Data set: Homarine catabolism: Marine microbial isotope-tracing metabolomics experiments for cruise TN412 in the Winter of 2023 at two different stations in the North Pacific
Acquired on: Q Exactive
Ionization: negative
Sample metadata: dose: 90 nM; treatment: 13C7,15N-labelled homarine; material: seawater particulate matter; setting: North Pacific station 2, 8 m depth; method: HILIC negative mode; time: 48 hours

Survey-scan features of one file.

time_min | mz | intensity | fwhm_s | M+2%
10.56 | 186.882 | 6.4e4 | 14 | -
10.56 | 232.925 | 6.3e4 | 23 | -
10.56 | 131.001 | 4.9e4 | 3 | -
10.56 | 204.825 | 4.9e4 | 22 | -
10.56 | 126.030 | 4.1e4 | 40 | -
10.57 | 150.886 | 1.2e5 | 31 | -
10.59 | 96.921 | 3.9e5 | 49 | -
10.59 | 210.842 | 5.8e4 | 28 | -
10.60 | 107.043 | 4.4e5 | 6 | -
10.60 | 118.040 | 3.9e5 | 13 | -
10.60 | 225.089 | 1.0e5 | 11 | -
10.60 | 117.020 | 7.5e4 | 8 | -
10.60 | 172.070 | 5.4e4 | 18 | -
10.60 | 160.028 | 4.6e4 | 30 | -
10.60 | 154.880 | 4.1e4 | 42 | -
10.60 | 208.845 | 4.1e4 | 29 | -
10.60 | 93.028 | 4.0e4 | 16 | -
10.60 | 262.784 | 4.0e4 | 32 | -
10.62 | 172.028 | 1.2e5 | 17 | -
10.62 | 170.913 | 7.1e4 | 34 | -
10.62 | 185.046 | 4.3e4 | 23 | -
10.62 | 189.041 | 4.2e4 | 6 | -
10.62 | 122.071 | 4.0e4 | 20 | -
10.62 | 214.859 | 4.0e4 | 25 | -
10.63 | 213.089 | 8.2e4 | 45 | -
10.63 | 168.884 | 3.9e4 | 33 | -
10.65 | 214.081 | 5.8e4 | 13 | -
10.65 | 132.039 | 5.0e4 | 34 | -
10.65 | 186.850 | 4.8e4 | 22 | -
10.65 | 206.846 | 4.6e4 | 30 | -
10.65 | 248.804 | 4.6e4 | 24 | -
10.65 | 223.074 | 4.0e4 | 10 | -
10.65 | 241.085 | 3.9e4 | 10 | -
10.68 | 61.017 | 1.1e5 | 7 | -
10.68 | 226.073 | 4.6e4 | 11 | -
10.69 | 254.096 | 4.3e4 | 7 | -
10.73 | 61.002 | 1.1e5 | 8 | -
10.74 | 136.051 | 4.3e5 | 13 | -
10.74 | 227.070 | 4.0e4 | 34 | -
10.76 | 122.035 | 4.2e5 | 8 | -
10.76 | 253.093 | 3.2e5 | 14 | -
10.76 | 121.059 | 4.2e4 | 15 | -
10.79 | 168.916 | 5.8e4 | 30 | -
10.79 | 61.998 | 5.2e4 | 5 | -
10.80 | 92.959 | 3.5e5 | 53 | -
10.82 | 246.057 | 2.1e5 | 60 | -
10.83 | 61.017 | 2.1e5 | 13 | -
10.86 | 167.013 | 6.7e4 | 26 | -
10.88 | 217.048 | 2.6e5 | 12 | -
10.88 | 181.071 | 5.4e4 | 14 | -
10.90 | 219.045 | 1.0e5 | 10 | -
10.91 | 87.008 | 1.1e5 | 63 | -
10.94 | 88.003 | 5.7e4 | 20 | -
10.94 | 167.020 | 5.2e4 | 8 | -
10.96 | 112.998 | 9.4e4 | 27 | -
10.99 | 135.029 | 3.0e5 | 9 | -
10.99 | 76.987 | 2.3e5 | 8 | -
10.99 | 340.964 | 4.9e4 | 10 | -
10.99 | 85.003 | 4.8e4 | 17 | -
10.99 | 73.016 | 4.6e4 | 16 | -
10.99 | 184.028 | 4.1e4 | 16 | -
11.00 | 61.998 | 4.1e4 | 12 | -
11.02 | 248.053 | 1.2e5 | 42 | -
11.02 | 338.966 | 7.1e4 | 9 | -
11.03 | 157.010 | 9.8e4 | 10 | -
11.05 | 115.014 | 8.0e4 | 8 | -
11.05 | 160.028 | 6.1e4 | 8 | -
11.05 | 166.075 | 6.1e4 | 8 | -
11.05 | 193.073 | 5.7e4 | 25 | -
11.05 | 174.025 | 5.5e4 | 40 | -
11.05 | 146.046 | 5.3e4 | 9 | -
11.05 | 168.041 | 5.3e4 | 17 | -
11.05 | 209.060 | 5.1e4 | 13 | -
11.05 | 141.030 | 4.8e4 | 43 | -
11.05 | 225.055 | 4.6e4 | 17 | -
11.05 | 145.017 | 4.6e4 | 8 | -
11.05 | 162.030 | 4.5e4 | 41 | -
11.05 | 66.017 | 4.2e4 | 27 | -
11.07 | 167.078 | 2.7e5 | 8 | -
11.07 | 112.985 | 1.1e5 | 35 | -
11.07 | 117.020 | 6.8e4 | 14 | -
11.07 | 131.001 | 5.8e4 | 11 | -
11.07 | 203.056 | 5.2e4 | 9 | -
11.07 | 149.067 | 5.2e4 | 8 | -
11.07 | 162.061 | 4.1e4 | 8 | -
11.08 | 250.977 | 4.2e4 | 18 | -
11.10 | 80.024 | 1.3e5 | 25 | -
11.10 | 116.001 | 4.5e4 | 38 | -
11.11 | 111.926 | 1.4e5 | 48 | -
11.11 | 106.922 | 5.7e4 | 13 | -
11.11 | 108.919 | 5.4e4 | 11 | -
11.13 | 142.972 | 3.3e5 | 13 | -
11.13 | 128.900 | 1.8e5 | 42 | -
11.13 | 328.485 | 5.8e4 | 11 | -
11.13 | 356.983 | 5.0e4 | 12 | -
11.13 | 329.483 | 4.7e4 | 16 | -
11.13 | 331.480 | 4.5e4 | 7 | -
11.14 | 87.971 | 2.9e5 | 12 | -
11.14 | 195.976 | 2.8e5 | 14 | -
11.14 | 193.979 | 2.1e5 | 12 | -
